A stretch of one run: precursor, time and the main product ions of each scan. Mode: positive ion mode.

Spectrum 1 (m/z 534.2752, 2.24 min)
244.998[79],321.025[75],377.091[194],433.154[999],489.222[61],534.274[591]

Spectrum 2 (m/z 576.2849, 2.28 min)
88.077[134],377.092[111],412.176[39],433.156[426],453.183[30],454.188[39],535.370[46],558.457[61],559.286[49],576.288[999]

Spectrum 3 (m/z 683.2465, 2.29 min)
116.968[53],195.035[574],232.983[44],324.907[85],427.013[672],445.023[109],623.340[56],683.248[999]

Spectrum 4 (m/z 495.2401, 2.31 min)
59.062[71],217.020[486],239.001[999],301.074[155],301.199[78],301.216[140],435.218[78],435.286[78],459.378[104],495.235[287]

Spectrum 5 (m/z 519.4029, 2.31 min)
195.029[37],239.164[151],295.199[49],303.227[59],459.206[168],460.247[91],460.273[30],501.381[95],502.210[91],519.406[999]

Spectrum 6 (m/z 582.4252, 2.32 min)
184.073[374],524.370[999],582.425[121]

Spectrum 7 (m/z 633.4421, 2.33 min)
377.194[91],498.144[62],551.428[40],557.166[44],571.182[59],573.417[999],591.430[112],616.177[703],616.519[80]

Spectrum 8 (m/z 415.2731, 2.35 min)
295.194[999],313.206[150],355.217[193]

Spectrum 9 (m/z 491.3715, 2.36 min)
195.037[106],234.990[48],235.077[97],239.166[127],267.189[44],275.201[60],319.202[43],435.173[50],435.228[125],491.372[999]

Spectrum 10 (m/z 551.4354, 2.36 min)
59.062[51],184.073[84],232.988[53],295.196[969],313.206[150],490.223[40],491.225[121],491.265[81],491.326[57],551.437[999]

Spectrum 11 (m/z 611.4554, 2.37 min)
280.229[52],295.194[999],313.204[255],355.211[77],491.239[95],524.374[173],551.430[806],569.453[63],576.475[315],594.480[172]

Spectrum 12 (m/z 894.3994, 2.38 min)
521.138[67],594.167[109],638.158[858],656.168[246],894.400[999]

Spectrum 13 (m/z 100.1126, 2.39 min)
53.043[40],55.057[999],83.087[739],100.114[519]

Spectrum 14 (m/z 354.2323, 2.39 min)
59.051[53],103.077[197],148.895[78],175.133[127],232.979[65],294.003[109],294.252[73],295.196[999],296.192[83],313.221[170]

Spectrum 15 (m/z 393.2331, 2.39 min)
149.031[65],293.190[66],302.196[41],375.336[62],376.260[999]

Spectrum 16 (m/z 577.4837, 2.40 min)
139.109[29],279.237[55],369.144[35],375.366[36],391.349[30],435.335[62],541.448[36],541.474[33],559.471[350],577.478[999]

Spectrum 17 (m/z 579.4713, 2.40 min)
195.042[490],301.213[635],403.364[999],421.370[571],519.183[467],524.362[388],543.474[409],561.460[416],561.501[678],579.463[790]

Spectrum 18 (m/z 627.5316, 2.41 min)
59.064[125],104.111[27],184.071[31],237.071[22],487.270[40],525.367[32],543.353[22],565.321[33],592.462[38],627.527[999]

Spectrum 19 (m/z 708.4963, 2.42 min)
184.074[184],487.258[63],524.363[45],525.387[49],546.346[47],602.312[320],648.289[103],648.326[65],650.437[999],708.493[253]

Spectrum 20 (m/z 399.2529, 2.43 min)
100.118[224],180.973[150],199.072[734],256.968[596],299.153[270],299.165[367],338.962[999],338.990[361],381.327[371],382.324[175]

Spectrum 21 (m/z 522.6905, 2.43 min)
104.107[112],125.001[46],184.073[999],258.103[51],328.329[46],468.403[41],504.339[464]

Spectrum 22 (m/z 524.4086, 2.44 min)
86.098[76],104.108[313],125.001[116],166.063[46],184.074[999],258.111[62],341.306[135],447.287[60],506.361[781],522.696[93]

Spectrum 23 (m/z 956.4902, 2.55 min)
616.176[999],674.227[223],956.484[149]

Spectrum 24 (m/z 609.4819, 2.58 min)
184.076[49],327.226[999],415.212[119],609.477[166]

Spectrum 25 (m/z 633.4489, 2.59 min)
59.063[14],353.201[32],498.158[43],515.236[35],555.144[13],557.166[26],571.178[34],615.167[22],616.174[307],633.444[999]

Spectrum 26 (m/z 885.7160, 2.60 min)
321.211[456],339.222[94],603.467[999],825.493[44]

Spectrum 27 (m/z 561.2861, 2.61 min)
59.063[95],195.040[12],441.161[53],479.184[16],479.206[22],501.108[19],501.249[17],501.276[13],502.301[15],561.285[999]

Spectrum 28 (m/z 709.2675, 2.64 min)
232.983[94],324.905[101],366.959[44],427.013[999],445.018[126],515.236[49],709.268[963]

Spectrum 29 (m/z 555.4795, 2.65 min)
59.062[592],266.996[164],282.045[236],355.074[284],356.069[374],371.098[309],372.104[999],434.148[167],497.291[560],537.426[186]

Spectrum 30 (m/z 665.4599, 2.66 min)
100.113[148],184.073[208],317.138[103],581.239[124],582.245[185],637.306[212],637.338[66],638.302[218],659.293[157],665.459[999]

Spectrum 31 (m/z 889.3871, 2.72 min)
59.063[77],195.037[284],253.089[999],695.354[289],889.376[258]

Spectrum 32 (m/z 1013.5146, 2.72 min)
581.238[169],637.305[999],654.329[202],695.351[80],736.406[811],893.272[44],974.431[42],974.931[132],974.964[53],1013.519[281]

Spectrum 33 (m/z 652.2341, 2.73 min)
133.089[92],184.072[999],185.081[289],581.230[639],637.311[201]

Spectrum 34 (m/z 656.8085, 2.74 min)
527.188[78],581.240[257],582.246[121],583.251[461],584.252[90],637.307[590],639.313[999],640.313[260],654.333[70],656.812[85]

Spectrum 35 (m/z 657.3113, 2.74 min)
528.189[57],581.243[62],582.246[58],583.250[120],584.252[341],637.303[205],638.305[190],639.310[67],640.314[999]

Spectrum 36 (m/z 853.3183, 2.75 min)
217.018[260],617.176[28],659.286[548],853.307[999]

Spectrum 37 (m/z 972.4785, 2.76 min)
581.239[182],637.305[999],654.329[230],972.484[142]

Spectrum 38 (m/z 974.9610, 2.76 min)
581.244[187],637.304[999],638.302[95],639.302[69],654.334[160],659.284[805],974.960[438]

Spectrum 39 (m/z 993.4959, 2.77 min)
581.243[173],582.252[107],637.303[999],638.306[564],654.319[105],654.347[77],695.356[692],696.364[299],839.345[64],993.499[90]

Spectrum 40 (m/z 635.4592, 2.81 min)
59.063[20],195.038[9],337.206[16],353.200[8],355.216[114],373.222[22],573.179[9],573.209[8],618.183[50],635.460[999]

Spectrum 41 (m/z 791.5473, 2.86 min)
116.970[71],195.036[999],597.445[282],673.412[64],731.404[44],773.500[45],791.535[671]

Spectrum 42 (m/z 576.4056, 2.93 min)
184.071[153],377.087[74],378.096[123],433.156[126],434.146[122],434.174[60],540.447[50],541.415[76],558.459[225],576.400[999]

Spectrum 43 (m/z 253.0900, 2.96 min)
59.063[336],116.968[775],134.979[64],195.036[999],253.090[99]

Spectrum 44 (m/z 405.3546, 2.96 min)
59.064[393],109.096[80],116.978[691],195.037[999],238.921[553],370.301[541]

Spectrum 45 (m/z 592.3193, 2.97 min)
321.027[182],377.092[485],387.372[63],398.236[61],403.354[62],433.153[999],539.438[58],557.451[369],575.450[104],575.474[247]

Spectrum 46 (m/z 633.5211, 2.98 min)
59.062[129],355.206[58],498.146[156],555.129[73],557.138[55],571.173[255],571.201[78],615.162[72],616.177[999],633.525[252]

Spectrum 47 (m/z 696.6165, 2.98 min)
59.063[34],100.114[134],184.072[28],281.250[31],355.210[47],356.210[40],581.535[135],636.458[517],636.499[48],696.609[999]

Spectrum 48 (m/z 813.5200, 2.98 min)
619.181[119],619.485[999]

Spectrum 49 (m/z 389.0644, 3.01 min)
116.968[311],134.978[45],195.036[999],371.055[203],389.065[69]

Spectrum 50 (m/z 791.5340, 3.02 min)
116.971[69],195.036[999],597.450[122],731.415[67]

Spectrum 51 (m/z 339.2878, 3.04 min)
98.975[247],158.996[654],219.018[318],219.055[151],237.015[72],256.968[410],278.953[131],279.098[78],321.212[112],339.287[999]

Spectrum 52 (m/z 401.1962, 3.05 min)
59.064[60],138.967[33],195.033[20],289.055[60],289.070[72],296.956[61],312.296[215],341.242[105],381.010[41],401.191[999]

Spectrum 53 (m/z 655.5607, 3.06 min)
59.063[141],444.347[30],526.180[39],581.241[37],582.244[258],638.309[632],655.558[999]

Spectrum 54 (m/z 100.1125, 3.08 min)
55.057[999],83.088[706],100.114[559]

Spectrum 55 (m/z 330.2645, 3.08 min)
91.055[706],149.023[999],205.085[419],231.228[70],239.073[298],259.197[74],277.213[58],295.225[199],313.146[731],330.266[105]

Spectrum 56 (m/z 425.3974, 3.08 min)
172.980[318],237.258[311],239.157[499],364.970[231],371.359[233],407.381[593],407.401[326],408.330[489],408.349[245],425.395[999]

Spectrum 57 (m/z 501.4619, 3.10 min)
59.062[999],195.035[61],297.127[113],321.202[157],369.353[702],381.236[43],441.265[46],466.353[237]

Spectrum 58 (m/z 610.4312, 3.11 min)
151.075[390],417.371[997],441.372[48],482.375[143],557.382[248],593.408[52],610.428[999]

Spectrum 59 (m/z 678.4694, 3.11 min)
184.073[243],559.162[21],617.185[49],618.182[381],642.473[24],678.467[999]

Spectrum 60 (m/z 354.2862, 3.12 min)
59.052[180],103.075[565],119.069[65],175.132[416],232.987[67],233.990[158],293.001[66],294.019[102],319.194[125],354.283[999]

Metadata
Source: Homo sapiens
Method: QTOF positive mode
Time: baseline before first ECT
Material: blood plasma
Treatment: electroconvulsive therapy
Clinical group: treatment-resistant depression
Dataset: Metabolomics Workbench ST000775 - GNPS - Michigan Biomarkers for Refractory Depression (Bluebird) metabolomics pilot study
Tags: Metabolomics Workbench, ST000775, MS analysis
